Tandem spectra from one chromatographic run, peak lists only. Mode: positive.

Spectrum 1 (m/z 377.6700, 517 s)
(359.1360,1.000) (331.1758,0.696) (360.1413,0.241) (341.1488,0.218) (332.2285,0.217) (319.1530,0.141) (317.1846,0.105) (279.1531,0.095) (283.1193,0.081) (342.1886,0.078)

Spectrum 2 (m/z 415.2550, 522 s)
(396.1424,1.000) (119.1449,0.988) (397.1926,0.923) (378.1681,0.922) (395.1168,0.665) (379.1682,0.575) (369.1317,0.491) (361.2014,0.486) (363.2029,0.328) (295.0757,0.297)

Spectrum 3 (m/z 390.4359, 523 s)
(373.1762,1.000) (355.1801,0.478) (337.1855,0.162) (243.1404,0.096) (374.2036,0.092) (345.1245,0.083) (356.1939,0.075) (329.1373,0.069) (372.1679,0.060) (371.1895,0.057)

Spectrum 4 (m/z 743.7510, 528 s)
(423.1723,1.000) (675.2485,0.244) (512.2021,0.218) (395.2408,0.200) (355.0956,0.198) (424.1973,0.150) (220.0461,0.134) (676.2740,0.089) (513.0833,0.049) (327.0982,0.047)

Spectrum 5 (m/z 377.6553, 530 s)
(359.1674,1.000) (331.1833,0.930) (332.2083,0.242) (360.1650,0.222) (341.1695,0.217) (319.1591,0.201) (279.1960,0.183) (361.1834,0.134) (317.1730,0.130) (333.1821,0.128)

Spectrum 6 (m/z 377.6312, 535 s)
(331.1981,1.000) (359.1713,0.977) (332.1948,0.277) (361.1837,0.252) (317.1782,0.233) (360.1878,0.225) (319.1523,0.219) (333.1723,0.195) (341.1616,0.185) (279.1751,0.152)

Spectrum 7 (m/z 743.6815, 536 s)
(423.2290,1.000) (347.0863,0.613) (726.2554,0.503) (433.1248,0.469) (675.2725,0.412) (725.2686,0.361) (395.2166,0.308) (512.2448,0.263) (355.0975,0.239) (333.1777,0.196)

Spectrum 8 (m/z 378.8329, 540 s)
(361.2148,1.000) (293.1187,0.334) (275.1324,0.216) (362.1753,0.193) (333.1870,0.154) (319.1980,0.140) (305.2313,0.125) (343.1826,0.108) (331.1727,0.088) (351.2598,0.066)

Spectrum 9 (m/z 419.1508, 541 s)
(375.2351,1.000) (268.1329,0.432) (267.0854,0.351) (269.2090,0.340) (184.0697,0.319) (373.2273,0.307) (376.2436,0.160) (197.0373,0.133) (211.0382,0.116) (374.1938,0.107)

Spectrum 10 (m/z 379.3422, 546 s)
(361.1844,1.000) (293.1462,0.421) (337.2100,0.396) (362.1830,0.254) (333.2180,0.244) (275.1451,0.231) (359.1886,0.173) (343.1781,0.166) (319.1824,0.165) (331.1726,0.141)

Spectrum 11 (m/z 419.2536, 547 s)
(373.1646,1.000) (375.2332,0.873) (382.2074,0.634) (364.2274,0.499) (403.1582,0.419) (400.2090,0.375) (268.1613,0.350) (401.1638,0.330) (267.1144,0.312) (296.1077,0.283)

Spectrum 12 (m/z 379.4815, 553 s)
(361.2012,1.000) (293.1340,0.492) (275.1264,0.311) (362.1541,0.200) (333.1991,0.200) (343.1691,0.148) (319.1960,0.141) (287.1970,0.135) (305.1601,0.123) (337.2049,0.120)

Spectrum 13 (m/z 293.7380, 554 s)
(277.1802,1.000) (137.0642,0.337) (167.1571,0.271) (241.1781,0.225) (247.1218,0.200) (165.1252,0.196) (259.1746,0.162) (275.1616,0.151) (109.1184,0.103) (217.1690,0.086)

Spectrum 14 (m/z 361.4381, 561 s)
(275.1273,1.000) (343.2029,0.295) (333.1723,0.201) (247.1188,0.138) (276.1445,0.126) (334.2368,0.077) (344.1357,0.065) (315.1857,0.063) (301.1652,0.061) (287.1194,0.057)

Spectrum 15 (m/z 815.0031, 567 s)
(419.1930,1.000) (417.2224,0.595) (795.3828,0.400) (796.2556,0.267) (733.5025,0.146) (778.2497,0.134) (418.1482,0.134) (797.1384,0.126) (420.2146,0.126) (415.1882,0.102)

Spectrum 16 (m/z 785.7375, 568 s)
(423.1568,1.000) (717.2257,0.237) (395.2365,0.221) (554.2717,0.194) (355.1221,0.121) (424.0969,0.116) (765.4042,0.110) (536.2074,0.108) (768.4772,0.094) (766.2275,0.083)

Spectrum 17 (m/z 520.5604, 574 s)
(184.0399,1.000) (502.3152,0.815) (503.2392,0.242) (185.0294,0.076) (504.2880,0.053)

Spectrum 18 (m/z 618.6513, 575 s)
(601.2413,1.000) (602.1832,0.239) (529.1740,0.202) (401.1796,0.095) (201.1188,0.061) (603.1805,0.056) (530.2241,0.053)

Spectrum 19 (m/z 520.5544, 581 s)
(502.2989,1.000) (184.0741,0.659) (503.3119,0.298)

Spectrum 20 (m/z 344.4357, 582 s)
(300.2855,1.000) (282.2560,0.494) (326.2238,0.440) (301.2148,0.188) (240.2253,0.109) (283.3193,0.097) (327.0442,0.082) (327.2906,0.072) (308.1729,0.064) (308.3528,0.060)

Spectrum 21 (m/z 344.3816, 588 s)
(325.2048,1.000) (326.2826,0.498) (282.2535,0.498) (327.1507,0.376) (315.2211,0.350) (240.2199,0.333) (328.1531,0.309) (301.1154,0.307) (300.3543,0.294) (285.1112,0.293)

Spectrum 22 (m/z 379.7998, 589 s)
(361.1739,1.000) (293.1687,0.325) (275.1536,0.322) (362.2018,0.213) (319.1689,0.145) (343.2018,0.121) (333.1868,0.099) (287.1642,0.082) (363.1642,0.077) (265.1180,0.071)

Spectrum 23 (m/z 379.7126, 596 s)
(361.1664,1.000) (293.0952,0.373) (319.1564,0.332) (275.1107,0.231) (333.1612,0.164) (362.1703,0.162) (337.2151,0.134) (267.1300,0.131) (343.1588,0.129) (335.1261,0.125)

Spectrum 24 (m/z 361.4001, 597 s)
(275.1375,1.000) (343.2054,0.541) (315.1552,0.132) (247.0862,0.115) (342.1310,0.112) (314.1949,0.107) (333.1156,0.106) (301.1432,0.101) (325.0801,0.096) (344.1872,0.093)

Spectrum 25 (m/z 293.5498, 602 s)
(275.1586,1.000) (137.0986,0.924) (165.1494,0.579) (109.1273,0.262) (257.1146,0.246) (276.1733,0.185) (239.1582,0.176) (229.1745,0.126) (173.0792,0.099) (191.0574,0.089)

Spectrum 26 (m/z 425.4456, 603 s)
(267.1360,1.000) (244.1325,0.725) (407.2408,0.687) (285.1458,0.502) (245.1494,0.447) (243.0818,0.381) (209.0815,0.347) (406.2216,0.243) (184.1675,0.185) (187.1027,0.166)

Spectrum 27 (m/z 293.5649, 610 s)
(275.1882,1.000) (137.1074,0.469) (277.2061,0.446) (163.1184,0.321) (223.1172,0.269) (109.0425,0.210) (265.2424,0.185) (248.0646,0.139) (121.0917,0.129) (257.2022,0.123)

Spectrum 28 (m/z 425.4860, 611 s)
(322.3062,1.000) (407.2143,0.326) (323.2877,0.128) (406.1849,0.099) (408.2788,0.090) (285.1971,0.066) (243.1063,0.063) (283.1541,0.054) (267.1074,0.050) (209.1396,0.043)

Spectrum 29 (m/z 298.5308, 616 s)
(278.1597,1.000) (268.2407,0.471) (187.1390,0.414) (149.1468,0.408) (239.1781,0.398) (241.0843,0.343) (253.1489,0.291) (257.9904,0.275) (154.9624,0.249) (243.1416,0.246)

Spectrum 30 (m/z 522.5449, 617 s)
(504.2687,1.000) (184.0546,0.920) (505.3131,0.237) (185.0968,0.112) (506.3399,0.054)

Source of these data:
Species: Fungi
Mass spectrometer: amaZon X
Preparation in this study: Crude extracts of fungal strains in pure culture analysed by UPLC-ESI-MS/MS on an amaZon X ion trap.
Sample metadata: method: UPLC-ESI-MS/MS, amaZon X; setting: root endosphere isolate; material: crude extract of pure fungal culture
Study: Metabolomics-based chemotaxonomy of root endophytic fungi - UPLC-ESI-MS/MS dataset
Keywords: Endophytes, Fungi
